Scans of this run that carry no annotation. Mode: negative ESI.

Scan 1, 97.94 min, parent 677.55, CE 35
peak_mz: 441.42; 468.57; 610.04; 613.06; 629.34; 631.19; 633.85; 639.39; 659.19; 659.97
rel_int: 33; 31; 30; 33; 31; 100; 68; 28; 60; 56

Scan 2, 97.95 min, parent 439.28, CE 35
peak_mz: 325.25; 365.39; 367.47; 384.80; 392.90; 394.68; 395.49; 403.17; 421.09; 422.44
rel_int: 17; 34; 16; 18; 30; 28; 22; 63; 100; 20

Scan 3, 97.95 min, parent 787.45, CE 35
peak_mz: 442.35; 454.21; 455.57; 456.40; 457.38; 606.97; 733.47; 750.12; 751.41; 769.24
rel_int: 6; 8; 12; 100; 50; 4; 5; 6; 16; 14

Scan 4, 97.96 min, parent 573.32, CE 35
peak_mz: 501.65; 504.67; 519.42; 527.08; 529.04; 555.66
rel_int: 3; 3; 100; 3; 18; 8

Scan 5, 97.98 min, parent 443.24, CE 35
peak_mz: 255.40; 277.43; 353.38; 375.20; 387.33; 388.61; 389.29; 399.36; 407.34; 425.20
rel_int: 15; 9; 24; 14; 100; 17; 11; 14; 17; 36

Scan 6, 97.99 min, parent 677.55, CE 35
peak_mz: 369.95; 582.38; 591.71; 609.36; 630.82; 631.54; 633.54; 634.33; 659.24; 659.99
rel_int: 14; 17; 18; 30; 24; 22; 41; 16; 100; 52

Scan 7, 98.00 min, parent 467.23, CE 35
peak_mz: 421.35; 449.32; 450.37; 451.29
rel_int: 2; 100; 28; 4

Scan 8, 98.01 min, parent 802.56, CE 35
peak_mz: 721.96; 731.07; 742.83; 743.65; 756.73; 757.51; 758.47; 759.81; 785.56; 795.28
rel_int: 6; 9; 36; 100; 11; 4; 5; 5; 13; 5

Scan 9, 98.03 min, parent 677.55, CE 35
peak_mz: 531.32; 533.47; 577.51; 605.37; 609.37; 613.22; 631.13; 641.63; 659.12; 660.14
rel_int: 55; 33; 33; 26; 57; 32; 64; 49; 96; 100

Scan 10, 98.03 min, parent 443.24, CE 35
peak_mz: 259.25; 293.12; 353.35; 387.47; 389.40; 399.30; 407.39; 424.73; 425.69; 433.60
rel_int: 14; 16; 39; 100; 28; 20; 23; 29; 16; 15

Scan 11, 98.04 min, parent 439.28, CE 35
peak_mz: 327.15; 341.57; 349.31; 392.91; 394.89; 395.73; 403.48; 411.43; 418.55; 421.36
rel_int: 21; 18; 19; 27; 19; 20; 30; 27; 17; 100

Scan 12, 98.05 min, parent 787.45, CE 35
peak_mz: 442.32; 454.19; 456.17; 457.22; 741.45; 748.71; 749.64; 750.63; 751.65; 769.21
rel_int: 5; 9; 100; 51; 8; 8; 11; 11; 16; 6

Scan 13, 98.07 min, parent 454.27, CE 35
peak_mz: 408.25; 435.93
rel_int: 100; 8

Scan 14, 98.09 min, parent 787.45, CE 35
peak_mz: 454.65; 455.37; 456.27; 457.31; 535.55; 748.85; 749.73; 750.89; 751.61; 769.12
rel_int: 9; 9; 100; 60; 4; 4; 11; 7; 4; 8

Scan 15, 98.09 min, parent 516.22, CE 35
peak_mz: 338.51; 390.96; 412.68; 442.02; 470.22; 475.49; 497.33; 498.27; 499.15; 516.01
rel_int: 13; 18; 23; 26; 86; 34; 51; 100; 18; 16

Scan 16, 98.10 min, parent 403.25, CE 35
peak_mz: 152.98; 171.11; 317.08; 331.46; 339.43; 345.32; 359.21; 371.56; 385.38; 387.33
rel_int: 14; 5; 7; 9; 10; 11; 7; 8; 100; 87

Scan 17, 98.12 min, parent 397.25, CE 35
peak_mz: 199.39; 325.30; 329.60; 343.30; 353.36; 359.11; 367.36; 377.30; 378.92; 379.85
rel_int: 7; 50; 10; 98; 51; 7; 8; 9; 100; 9

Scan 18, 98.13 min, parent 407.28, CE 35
peak_mz: 343.33; 389.36
rel_int: 3; 100

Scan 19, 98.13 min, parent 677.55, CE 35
peak_mz: 271.36; 409.86; 423.31; 607.29; 634.33; 636.91; 641.63; 661.02; 661.65; 662.33
rel_int: 78; 65; 71; 76; 70; 42; 100; 70; 54; 58

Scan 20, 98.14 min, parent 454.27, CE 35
peak_mz: 407.37; 408.35; 435.33; 436.19
rel_int: 10; 100; 3; 5

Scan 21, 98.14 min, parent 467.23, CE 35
peak_mz: 448.70; 449.37; 450.38; 451.41; 452.38
rel_int: 12; 100; 33; 6; 2

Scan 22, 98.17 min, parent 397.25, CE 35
peak_mz: 325.43; 343.34; 352.81; 355.31; 360.95; 367.39; 377.28; 378.97; 380.09; 380.84
rel_int: 38; 100; 7; 6; 6; 5; 6; 42; 19; 8

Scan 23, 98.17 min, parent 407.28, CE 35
peak_mz: 389.39
rel_int: 100

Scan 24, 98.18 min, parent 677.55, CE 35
peak_mz: 271.40; 424.97; 535.78; 633.37; 635.91; 643.75; 660.94; 661.60; 662.69; 663.37
rel_int: 25; 31; 28; 88; 25; 27; 100; 93; 47; 67

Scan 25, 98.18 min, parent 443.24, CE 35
peak_mz: 271.34; 337.31; 353.30; 381.16; 388.28; 389.45; 407.34; 409.32; 426.80; 427.80
rel_int: 22; 11; 20; 100; 17; 12; 10; 18; 38; 13

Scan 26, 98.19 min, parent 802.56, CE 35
peak_mz: 279.43; 458.08; 549.71; 646.51; 736.55; 742.66; 749.43; 756.46; 782.21; 787.86
rel_int: 5; 5; 4; 3; 3; 100; 3; 13; 3; 9

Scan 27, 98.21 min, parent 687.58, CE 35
peak_mz: 641.71; 671.34
rel_int: 100; 2

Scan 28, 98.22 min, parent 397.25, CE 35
peak_mz: 325.42; 335.23; 337.45; 339.41; 343.44; 353.15; 355.23; 377.34; 379.03; 380.12
rel_int: 54; 14; 9; 9; 90; 15; 20; 21; 100; 36

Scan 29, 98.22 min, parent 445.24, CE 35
peak_mz: 271.46; 297.34; 381.11; 388.50; 390.57; 407.51; 409.35; 426.30; 427.38; 445.24
rel_int: 11; 7; 100; 30; 7; 13; 14; 7; 34; 6

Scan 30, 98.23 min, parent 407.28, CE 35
peak_mz: 389.33
rel_int: 100

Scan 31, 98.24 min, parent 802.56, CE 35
peak_mz: 467.55; 582.04; 718.06; 742.49; 743.21; 756.59; 763.31; 766.48; 785.08; 802.67
rel_int: 2; 3; 4; 100; 4; 3; 3; 4; 6; 8

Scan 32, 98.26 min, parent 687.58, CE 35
peak_mz: 641.67; 669.04
rel_int: 100; 6

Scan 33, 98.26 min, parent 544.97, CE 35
peak_mz: 341.28; 477.32; 481.13; 491.63; 498.21; 499.32; 500.38; 501.20; 509.57; 527.53
rel_int: 6; 6; 100; 10; 7; 10; 8; 7; 5; 8

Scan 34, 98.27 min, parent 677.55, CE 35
peak_mz: 365.27; 567.00; 599.69; 605.33; 611.17; 613.44; 632.75; 635.27; 644.23; 661.02
rel_int: 59; 38; 28; 30; 36; 35; 63; 62; 62; 100

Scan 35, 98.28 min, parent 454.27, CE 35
peak_mz: 407.59; 408.37; 410.16; 435.98
rel_int: 13; 100; 2; 9

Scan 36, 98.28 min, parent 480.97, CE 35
peak_mz: 169.07; 281.11; 331.09; 423.23; 434.85; 437.03; 449.29; 461.61; 462.44; 463.38
rel_int: 32; 100; 72; 21; 94; 23; 42; 19; 35; 70

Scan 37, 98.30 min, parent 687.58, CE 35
peak_mz: 641.68; 669.03
rel_int: 100; 2

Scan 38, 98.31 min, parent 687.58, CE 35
peak_mz: 400.17; 417.38; 581.20; 642.23; 642.88; 644.12; 653.19; 669.78; 670.49; 681.13
rel_int: 3; 2; 6; 36; 100; 3; 2; 4; 2; 2

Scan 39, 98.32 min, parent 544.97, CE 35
peak_mz: 289.29; 296.99; 481.09; 491.54; 498.83; 499.49; 500.31; 501.31; 509.40; 527.22
rel_int: 3; 3; 100; 7; 9; 6; 7; 12; 7; 6

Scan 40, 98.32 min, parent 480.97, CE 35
peak_mz: 168.95; 231.03; 281.09; 331.16; 412.93; 434.14; 434.91; 436.31; 449.33; 463.05
rel_int: 16; 18; 100; 44; 20; 26; 66; 16; 30; 97

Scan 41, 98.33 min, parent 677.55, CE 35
peak_mz: 606.21; 612.37; 615.94; 618.63; 632.42; 642.14; 659.62; 660.30; 660.92; 669.47
rel_int: 35; 22; 86; 22; 45; 43; 90; 100; 34; 30

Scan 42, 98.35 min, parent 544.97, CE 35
peak_mz: 481.08; 491.55; 499.32; 500.53; 526.86; 527.56
rel_int: 100; 3; 3; 7; 5; 3

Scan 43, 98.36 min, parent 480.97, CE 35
peak_mz: 169.05; 218.97; 281.07; 331.10; 418.59; 419.48; 435.15; 449.35; 462.31; 463.12
rel_int: 38; 45; 100; 91; 34; 45; 72; 36; 25; 97

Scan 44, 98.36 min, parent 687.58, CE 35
peak_mz: 295.25; 378.37; 535.68; 548.56; 549.41; 581.13; 592.67; 642.19; 642.81; 671.47
rel_int: 3; 3; 3; 3; 5; 9; 3; 36; 100; 2

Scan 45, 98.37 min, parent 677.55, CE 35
peak_mz: 356.45; 485.42; 578.47; 582.53; 590.44; 616.73; 620.27; 659.21; 660.15; 660.93
rel_int: 37; 32; 34; 92; 53; 85; 32; 35; 100; 89

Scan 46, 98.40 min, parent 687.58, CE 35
peak_mz: 514.15; 581.13; 597.40; 604.15; 608.77; 642.66; 652.74; 653.61; 670.26; 672.40
rel_int: 2; 5; 3; 2; 3; 100; 2; 3; 7; 5

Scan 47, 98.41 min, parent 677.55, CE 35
peak_mz: 361.30; 585.24; 590.47; 603.37; 632.29; 633.86; 642.29; 649.98; 660.12; 661.40
rel_int: 19; 22; 22; 28; 100; 58; 22; 64; 81; 36

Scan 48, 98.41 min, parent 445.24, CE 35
peak_mz: 271.24; 353.38; 355.26; 381.17; 388.35; 389.85; 399.40; 401.47; 409.38; 427.23
rel_int: 11; 14; 10; 100; 27; 10; 8; 11; 12; 31

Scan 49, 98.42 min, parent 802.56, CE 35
peak_mz: 458.57; 714.45; 738.24; 739.85; 742.60; 756.52; 758.16; 784.28; 795.30; 796.12
rel_int: 4; 2; 2; 3; 100; 6; 2; 3; 2; 3

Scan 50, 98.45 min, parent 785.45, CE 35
peak_mz: 439.38; 454.24; 455.31; 513.58; 729.72; 739.59; 749.18; 749.93; 767.30; 777.03
rel_int: 3; 100; 90; 3; 3; 7; 23; 8; 16; 2

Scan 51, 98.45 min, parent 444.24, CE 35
peak_mz: 354.28; 370.33; 371.20; 387.43; 388.50; 389.58; 399.39; 416.16; 425.72; 426.93
rel_int: 7; 7; 9; 100; 53; 16; 14; 10; 30; 7

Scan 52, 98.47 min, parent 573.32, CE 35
peak_mz: 315.31; 467.71; 519.53; 527.44; 529.03; 536.76; 537.52; 555.07; 555.86
rel_int: 2; 3; 100; 3; 14; 2; 3; 14; 8

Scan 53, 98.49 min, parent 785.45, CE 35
peak_mz: 454.24; 455.26; 748.91; 749.74; 767.41; 768.37
rel_int: 100; 41; 6; 14; 10; 3

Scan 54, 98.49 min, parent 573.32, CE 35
peak_mz: 319.10; 508.38; 513.29; 519.53; 527.33; 529.08; 554.67; 555.43; 556.32
rel_int: 2; 2; 4; 100; 3; 6; 6; 15; 2

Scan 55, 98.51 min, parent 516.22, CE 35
peak_mz: 201.41; 430.42; 454.56; 455.48; 470.15; 472.66; 497.75; 498.65; 499.57; 509.60
rel_int: 17; 22; 17; 20; 79; 24; 67; 100; 27; 24

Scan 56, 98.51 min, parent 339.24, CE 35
peak_mz: 182.94; 183.99; 271.23; 275.24; 285.09; 295.26; 319.05; 321.27; 323.28; 339.26
rel_int: 39; 9; 4; 4; 28; 10; 3; 100; 10; 6

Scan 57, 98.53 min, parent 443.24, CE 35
peak_mz: 339.06; 353.23; 375.15; 381.03; 384.20; 387.36; 398.70; 399.32; 407.37; 425.24
rel_int: 12; 30; 10; 10; 13; 100; 14; 25; 27; 30

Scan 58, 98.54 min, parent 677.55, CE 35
peak_mz: 407.35; 534.28; 593.28; 604.86; 614.44; 616.40; 630.84; 631.52; 659.32; 677.59
rel_int: 23; 17; 17; 39; 16; 17; 38; 16; 100; 48

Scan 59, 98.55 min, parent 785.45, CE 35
peak_mz: 440.21; 454.22; 455.19; 740.53; 741.58; 748.53; 749.75; 767.23; 768.52; 777.95
rel_int: 2; 100; 43; 4; 5; 11; 14; 15; 4; 3

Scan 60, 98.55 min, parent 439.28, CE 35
peak_mz: 247.94; 281.08; 331.07; 367.47; 393.56; 394.97; 395.59; 401.27; 403.47; 421.37
rel_int: 14; 20; 20; 18; 18; 17; 32; 24; 35; 100

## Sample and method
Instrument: LTQ-FT (Thermo Fisher Scientific)
This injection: blank injection
Study: LC-MS analysis of parsley
Accession: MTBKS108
